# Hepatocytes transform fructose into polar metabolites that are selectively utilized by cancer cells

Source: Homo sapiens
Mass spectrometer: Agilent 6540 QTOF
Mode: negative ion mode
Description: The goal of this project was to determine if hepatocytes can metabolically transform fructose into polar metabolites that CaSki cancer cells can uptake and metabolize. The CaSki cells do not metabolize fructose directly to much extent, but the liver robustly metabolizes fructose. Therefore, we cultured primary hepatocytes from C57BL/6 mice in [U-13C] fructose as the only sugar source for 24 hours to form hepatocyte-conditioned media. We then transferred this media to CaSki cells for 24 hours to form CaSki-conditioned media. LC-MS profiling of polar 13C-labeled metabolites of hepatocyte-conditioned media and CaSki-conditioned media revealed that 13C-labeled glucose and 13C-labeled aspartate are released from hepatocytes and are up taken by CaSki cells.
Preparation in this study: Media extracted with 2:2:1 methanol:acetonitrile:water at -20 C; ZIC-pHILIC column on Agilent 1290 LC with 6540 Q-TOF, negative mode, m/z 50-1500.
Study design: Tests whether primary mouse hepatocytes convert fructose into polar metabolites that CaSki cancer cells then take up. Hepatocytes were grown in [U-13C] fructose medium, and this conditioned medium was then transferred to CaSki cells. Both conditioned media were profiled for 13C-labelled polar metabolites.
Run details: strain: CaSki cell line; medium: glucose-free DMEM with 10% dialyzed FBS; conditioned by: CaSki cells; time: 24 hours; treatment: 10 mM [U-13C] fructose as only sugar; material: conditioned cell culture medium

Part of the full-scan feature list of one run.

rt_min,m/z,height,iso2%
11.94,995.826,8.6e2,-
11.96,444.980,8.5e2,-
11.96,614.935,8.5e2,-
11.96,889.813,7.6e2,-
11.97,256.883,1.0e3,-
11.97,212.917,8.3e2,-
11.97,90.972,8.1e2,-
11.99,95.982,7.8e2,-
11.99,142.923,7.6e2,-
11.99,1083.813,7.6e2,-
11.99,1153.755,5.6e2,-
12.01,527.073,1.5e3,-
12.01,256.880,7.1e2,-
12.01,977.800,6.6e2,-
12.01,105.966,5.6e2,-
12.01,534.881,5.4e2,-
12.02,166.977,1.0e3,-
12.02,160.940,9.6e2,-
12.02,112.988,7.9e2,-
12.02,216.975,6.9e2,-
12.02,664.929,6.9e2,-
12.02,1065.773,6.4e2,-
12.02,168.989,5.6e2,-
12.04,264.952,9.8e2,-
12.06,289.991,7.1e2,-
12.07,449.888,8.5e2,-
12.07,889.799,7.0e2,-
12.07,1171.785,6.3e2,-
12.09,144.979,1.7e3,-
12.09,330.922,5.6e2,-
12.11,514.937,1.2e3,-
12.11,281.938,9.4e2,-
12.11,367.986,9.0e2,-
12.12,449.896,6.5e2,-
12.12,564.849,6.0e2,-
12.14,494.973,6.1e2,-
12.14,185.078,5.7e2,-
12.14,1006.814,5.6e2,-
12.16,338.976,1.7e3,-
12.16,900.805,9.5e2,-
12.16,966.809,8.1e2,-
12.17,58.029,8.7e2,-
12.17,995.839,7.2e2,-
12.19,292.950,1.1e3,-
12.19,438.974,1.0e3,-
12.19,977.798,5.6e2,-
12.19,901.788,5.5e2,-
12.21,726.803,1.8e3,-
12.21,564.936,1.5e3,-
12.21,346.874,1.1e3,-
12.21,150.996,1.1e3,-
12.21,902.771,9.4e2,-
12.21,282.985,8.9e2,-
12.21,936.875,8.8e2,-
12.21,170.999,7.8e2,-
12.21,182.996,6.9e2,-
12.21,168.996,6.0e2,-
12.22,889.810,7.4e2,-
12.24,289.988,6.7e2,-
12.24,184.986,6.4e2,-
12.24,534.871,6.4e2,-
12.26,514.942,1.0e3,-
12.26,534.880,6.2e2,-
12.26,239.983,6.0e2,-
12.27,160.944,8.3e2,-
12.27,105.968,7.0e2,-
12.27,170.996,6.8e2,-
12.29,801.826,6.4e2,-
12.31,936.875,1.1e3,-
12.31,907.849,6.9e2,-
12.31,450.893,6.5e2,-
12.31,112.985,6.4e2,-
12.32,112.938,7.1e2,-
12.32,78.959,5.6e2,-
12.32,713.845,5.5e2,-
12.34,173.010,1.3e3,-
12.34,348.871,9.2e2,-
12.34,118.999,9.0e2,-
12.34,196.038,7.7e2,-
12.34,128.036,6.3e2,-
12.36,195.032,1.6e3,-
12.36,166.983,1.0e3,-
12.36,122.990,8.4e2,-
12.37,195.035,1.8e3,-
12.37,528.892,1.1e3,-
12.37,95.981,1.0e3,-
12.37,374.880,6.6e2,-
12.39,194.989,1.8e3,-
12.39,388.972,1.6e3,-
12.41,290.990,1.0e3,-
12.41,388.875,7.3e2,-
12.42,902.772,8.4e2,-
12.42,1076.766,7.0e2,-
12.42,386.038,6.1e2,-
12.44,982.001,6.5e2,-
12.44,254.883,5.9e2,-
12.47,982.010,6.1e2,-
12.49,114.940,6.1e2,-
12.51,144.980,1.7e3,-
12.51,438.970,1.4e3,-
12.51,230.988,1.2e3,-
12.52,351.316,9.1e2,-
12.52,122.991,6.6e2,-
12.52,212.913,6.3e2,-
12.52,130.997,5.8e2,-
12.52,209.011,5.5e2,-
12.54,60.995,9.1e2,-
12.54,222.993,5.8e2,-
12.54,1006.808,5.6e2,-
12.54,386.047,5.5e2,-
12.56,352.936,1.4e3,-
12.56,280.987,1.2e3,-
12.57,490.969,1.3e3,-
12.57,78.960,6.1e2,-
12.57,1054.802,5.5e2,-
12.59,283.267,1.1e3,-
12.59,444.978,1.1e3,-
12.59,282.985,7.4e2,-
12.59,368.985,6.2e2,-
12.61,90.972,9.7e2,-
12.61,295.990,6.5e2,-
12.61,118.995,5.7e2,-
12.62,147.031,1.0e3,-
12.62,149.009,6.8e2,-
12.62,372.973,6.6e2,-
12.62,60.998,6.3e2,-
12.62,209.017,5.6e2,-
12.64,616.768,1.3e3,-
12.64,140.982,1.2e3,-
12.64,613.759,1.2e3,-
12.64,674.677,6.9e2,-
12.66,282.989,8.5e2,-
12.66,336.836,7.7e2,-
12.67,280.993,9.0e2,-
12.69,274.886,1.4e3,-
12.69,166.982,9.6e2,-
12.69,900.805,9.5e2,-
12.69,351.312,9.1e2,-
12.69,115.004,7.8e2,-
12.69,294.186,6.4e2,-
12.69,614.926,5.6e2,-
12.71,282.984,1.0e3,-
12.71,305.880,8.4e2,-
12.71,981.995,7.6e2,-
12.71,184.991,6.4e2,-
12.72,161.012,1.8e3,-
12.72,358.909,5.5e2,-
12.74,200.956,1.2e3,-
12.76,328.909,1.3e3,-
12.76,180.994,5.9e2,-
12.77,112.938,1.0e3,-
12.79,423.997,9.5e2,-
12.79,205.039,7.9e2,-
12.79,112.986,6.4e2,-
12.79,314.949,5.6e2,-
12.81,160.949,8.6e2,-
12.81,281.947,5.7e2,-
12.82,234.931,1.1e3,-
12.82,423.989,1.0e3,-
12.82,214.942,9.3e2,-
12.82,78.961,7.1e2,-
12.82,204.034,6.2e2,-
12.84,241.001,8.0e2,-
12.84,115.007,7.3e2,-
12.84,374.881,5.9e2,-
12.84,184.994,5.6e2,-
12.86,87.007,5.9e2,-
12.86,86.975,5.7e2,-
12.87,230.989,1.3e3,-
12.87,104.000,7.7e2,-
12.87,121.000,6.4e2,-
12.87,614.935,6.2e2,-
12.87,289.994,5.7e2,-
12.89,147.033,1.2e3,-
12.89,390.982,5.7e2,-
12.91,280.989,1.2e3,-
12.91,147.031,9.4e2,-
12.91,514.935,8.9e2,-
12.91,288.904,5.8e2,-
12.92,346.873,1.0e3,-
12.92,129.022,7.2e2,-
12.92,163.026,6.6e2,-
12.92,114.937,6.1e2,-
12.94,372.909,1.4e3,-
12.94,221.030,5.5e2,-
12.96,292.951,7.7e2,-
12.96,107.937,6.8e2,-
12.96,494.971,5.5e2,-
12.97,112.940,1.3e3,-
12.97,150.999,1.0e3,-
12.97,58.030,7.3e2,-
12.97,254.884,6.6e2,-
12.99,607.769,5.8e2,-
13.01,222.995,7.8e2,-
13.01,252.024,5.4e2,-
13.02,129.016,7.6e2,-
13.02,348.872,6.3e2,-
13.04,241.005,7.1e2,-
13.04,304.978,6.8e2,-
13.04,221.034,6.6e2,-
13.06,274.902,1.5e3,-
13.06,123.903,1.3e3,-
13.06,358.915,6.2e2,-
13.06,461.249,6.2e2,-
13.07,98.966,6.0e2,-
13.09,179.005,5.6e2,-
13.09,233.036,5.5e2,-
13.11,107.933,6.5e2,-
13.11,282.990,6.5e2,-
13.11,322.980,5.9e2,-
13.12,342.314,1.2e3,-
13.12,444.975,1.0e3,-
13.12,290.992,8.4e2,-
13.12,128.038,7.0e2,-
13.14,352.953,1.3e3,-
13.16,144.979,1.6e3,-
13.16,461.255,8.2e2,-
13.16,348.868,7.5e2,-
13.16,263.100,7.3e2,-
13.16,214.938,7.1e2,-
13.17,178.012,8.7e2,-
13.17,117.955,6.5e2,-
13.17,112.985,6.2e2,-
13.17,212.914,5.9e2,-
13.17,131.997,5.5e2,-
13.19,683.273,1.5e3,-
13.21,106.007,5.8e2,-
13.21,349.318,5.5e2,-
13.21,163.031,5.5e2,-
13.22,330.909,7.8e2,-
13.22,120.997,6.0e2,-
13.24,230.991,1.5e3,-
13.24,208.022,9.5e2,-
13.24,177.116,6.0e2,-
13.24,129.016,5.7e2,-
13.26,292.950,7.5e2,-
13.26,290.995,7.1e2,-
13.26,346.815,7.0e2,-
13.27,200.959,1.4e3,-
13.27,382.982,7.5e2,-
13.27,134.019,6.4e2,-
13.27,367.988,5.9e2,-
13.27,114.940,5.5e2,-
13.29,166.987,8.1e2,-
13.31,208.020,1.1e3,-
13.31,125.902,1.0e3,-
13.31,105.968,5.7e2,-
13.31,235.005,5.4e2,-
13.32,149.011,1.4e3,-
13.32,461.253,1.1e3,-
13.32,514.938,8.1e2,-
13.32,368.983,6.6e2,-
13.34,350.315,1.5e3,-
13.34,147.034,8.8e2,-
13.34,252.940,8.5e2,-
13.34,294.181,5.4e2,-
13.37,518.275,7.3e2,-
13.37,194.868,5.6e2,-
13.37,226.992,5.5e2,-
13.39,193.016,1.8e3,-
13.39,982.005,7.0e2,-
13.39,674.680,5.8e2,-
13.41,444.972,9.5e2,-
13.41,98.963,8.4e2,-
13.41,564.935,7.5e2,-
13.41,214.942,6.7e2,-
13.41,358.912,6.0e2,-
13.41,614.935,5.5e2,-
13.42,683.277,1.1e3,-
13.42,173.009,9.4e2,-
13.42,527.896,7.6e2,-
13.42,212.916,5.5e2,-
13.42,390.986,5.5e2,-
13.44,140.985,1.2e3,-
13.46,350.319,1.6e3,-
13.46,118.999,8.6e2,-
13.46,282.990,7.2e2,-
13.46,95.983,7.1e2,-
13.46,122.992,5.4e2,-
13.47,280.989,9.7e2,-
13.49,255.236,1.8e3,-
13.49,225.007,1.0e3,-
13.49,210.992,9.9e2,-
13.49,346.873,9.5e2,-
13.49,212.913,7.8e2,-
13.49,98.967,7.2e2,-
13.52,274.883,1.8e3,-
13.52,193.023,1.6e3,-
13.52,579.802,1.1e3,-
13.52,179.011,5.4e2,-
13.54,200.955,1.1e3,-
13.56,341.310,7.9e2,-
13.57,703.637,1.5e3,-
13.57,346.817,1.1e3,-
13.57,115.004,9.3e2,-
13.57,252.939,7.1e2,-
13.57,338.904,5.4e2,-
13.59,694.634,5.6e2,-
13.59,538.965,5.4e2,-
13.61,144.982,1.4e3,-
13.61,351.813,1.2e3,-
13.61,352.938,1.1e3,-
13.61,241.005,8.9e2,-
13.61,226.994,8.8e2,-
13.61,488.962,7.6e2,-
13.61,294.181,6.7e2,-
13.62,255.235,1.5e3,-
13.62,241.000,8.7e2,-
13.62,372.972,7.4e2,-
13.62,374.878,7.3e2,-
13.62,936.880,6.6e2,-
13.62,564.933,6.0e2,-
13.64,444.978,1.0e3,-
13.66,461.257,8.3e2,-
13.66,429.296,5.5e2,-
13.67,226.001,7.3e2,-
13.67,129.022,6.0e2,-
13.69,218.988,7.6e2,-
13.71,212.913,1.4e3,-
13.71,289.905,1.2e3,-
13.71,502.919,9.8e2,-
13.71,346.822,8.8e2,-
13.71,494.972,5.8e2,-
13.72,224.870,1.0e3,-
13.72,143.901,9.2e2,-
13.74,113.937,1.4e3,-
13.74,245.884,1.1e3,-
13.74,290.806,7.4e2,-
13.74,315.855,6.2e2,-
13.76,350.317,1.6e3,-
13.76,144.910,1.6e3,-
13.76,372.906,1.2e3,-
13.76,324.859,8.6e2,-
13.76,230.927,7.8e2,-
13.77,464.869,1.1e3,-
13.77,226.990,9.4e2,-
13.77,352.321,8.0e2,-
13.77,143.906,7.8e2,-
13.79,219.918,1.0e3,-
13.79,252.938,8.9e2,-
13.79,552.917,7.5e2,-
13.79,335.910,6.8e2,-
13.79,518.281,5.4e2,-
13.81,280.989,1.3e3,-
13.81,461.249,6.1e2,-
13.81,170.993,5.8e2,-
13.81,180.996,5.5e2,-
13.82,241.003,1.1e3,-
13.82,444.982,9.6e2,-
13.82,374.885,5.7e2,-
13.84,283.269,1.1e3,-
13.84,252.936,9.1e2,-
13.84,341.312,7.8e2,-
13.84,120.997,6.8e2,-
13.84,878.824,6.3e2,-
13.84,494.977,5.9e2,-
13.86,60.993,7.6e2,-
13.86,352.316,7.6e2,-
13.87,352.933,1.6e3,-
13.87,255.238,1.3e3,-
13.87,160.949,7.2e2,-
13.87,125.903,7.0e2,-
13.87,527.893,6.7e2,-
13.87,434.013,6.5e2,-
13.87,179.009,5.9e2,-
13.87,564.845,5.8e2,-
13.89,226.994,6.8e2,-
13.89,170.999,5.9e2,-
13.91,315.851,7.1e2,-
13.91,900.802,6.6e2,-
13.92,210.992,1.2e3,-
13.92,488.966,8.2e2,-
13.92,936.872,7.0e2,-
13.92,612.759,6.6e2,-
13.92,330.913,6.5e2,-
13.92,338.906,5.7e2,-
13.94,196.974,1.3e3,-
13.94,194.992,1.1e3,-
13.94,180.994,6.5e2,-
13.96,490.969,1.4e3,-
13.96,111.007,9.9e2,-
13.96,294.181,6.5e2,-
13.96,98.963,6.0e2,-
13.97,388.972,1.4e3,-
13.99,444.977,1.0e3,-
13.99,178.010,8.6e2,-
13.99,225.011,6.9e2,-
13.99,130.997,5.9e2,-
14.01,241.001,1.1e3,-
14.01,178.008,7.6e2,-
14.01,256.930,6.8e2,-
14.02,194.932,1.3e3,-
14.02,205.004,1.1e3,-
14.02,226.002,6.6e2,-
14.02,564.837,6.2e2,-
14.02,322.982,5.4e2,-
14.04,448.893,1.2e3,-
14.04,173.010,9.7e2,-
14.04,161.011,6.4e2,-
14.04,527.900,6.3e2,-
